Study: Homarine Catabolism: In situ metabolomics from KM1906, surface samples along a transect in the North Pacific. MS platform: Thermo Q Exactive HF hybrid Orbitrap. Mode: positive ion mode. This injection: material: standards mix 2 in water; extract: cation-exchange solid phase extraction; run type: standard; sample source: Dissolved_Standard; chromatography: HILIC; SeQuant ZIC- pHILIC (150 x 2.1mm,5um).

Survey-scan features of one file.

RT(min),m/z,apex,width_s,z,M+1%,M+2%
21.59,139.050,2.3e4,10,-,-,-
21.59,112.087,2.2e4,8,-,-,-
21.59,143.107,2.1e4,33,-,-,-
21.60,107.071,3.3e4,51,-,-,-
21.60,227.233,2.2e4,19,-,-,-
21.62,351.937,1.2e5,183,-,-,-
21.62,197.017,1.1e5,124,-,-,-
21.63,103.087,5.6e4,5,-,-,-
21.63,85.077,5.3e4,16,-,-,-
21.63,221.017,5.1e4,82,-,-,-
21.63,496.871,4.9e4,31,-,-,-
21.63,274.994,4.8e4,119,-,-,-
21.63,280.984,4.7e4,134,-,-,-
21.63,300.923,3.2e4,66,-,-,-
21.63,536.165,2.2e4,72,-,-,-
21.63,117.066,2.0e4,13,-,-,-
21.71,516.819,3.4e4,21,-,-,-
21.71,439.841,2.2e4,65,-,-,-
21.72,175.054,2.4e4,60,-,-,-
21.77,454.877,2.5e4,20,-,-,-
21.80,101.060,2.2e4,85,-,-,-
21.82,103.095,2.3e4,25,-,-,-
21.83,106.972,3.2e4,27,-,-,-
21.83,440.838,2.2e4,4,-,-,-
21.83,218.895,2.0e4,18,-,-,-
21.85,462.883,2.8e4,11,-,-,-
21.85,172.133,2.2e4,120,-,-,-
21.88,460.823,2.5e4,42,-,-,-
21.88,157.122,2.1e4,5,-,-,-
21.89,462.857,3.1e4,7,-,-,-
21.89,384.906,2.5e4,37,-,-,-
21.91,362.898,5.1e4,16,-,-,-
21.91,374.857,3.5e4,5,-,-,-
21.91,159.065,2.3e4,5,-,-,-
21.91,694.848,2.1e4,5,-,-,-
21.91,127.075,2.0e4,18,-,-,-
21.92,252.916,2.6e4,6,-,-,-
21.92,179.990,2.2e4,9,-,-,-
21.94,246.099,2.8e4,10,-,-,-
21.94,358.880,2.7e4,11,-,-,-
21.94,87.067,2.4e4,21,-,-,-
21.94,195.983,2.1e4,30,-,-,-
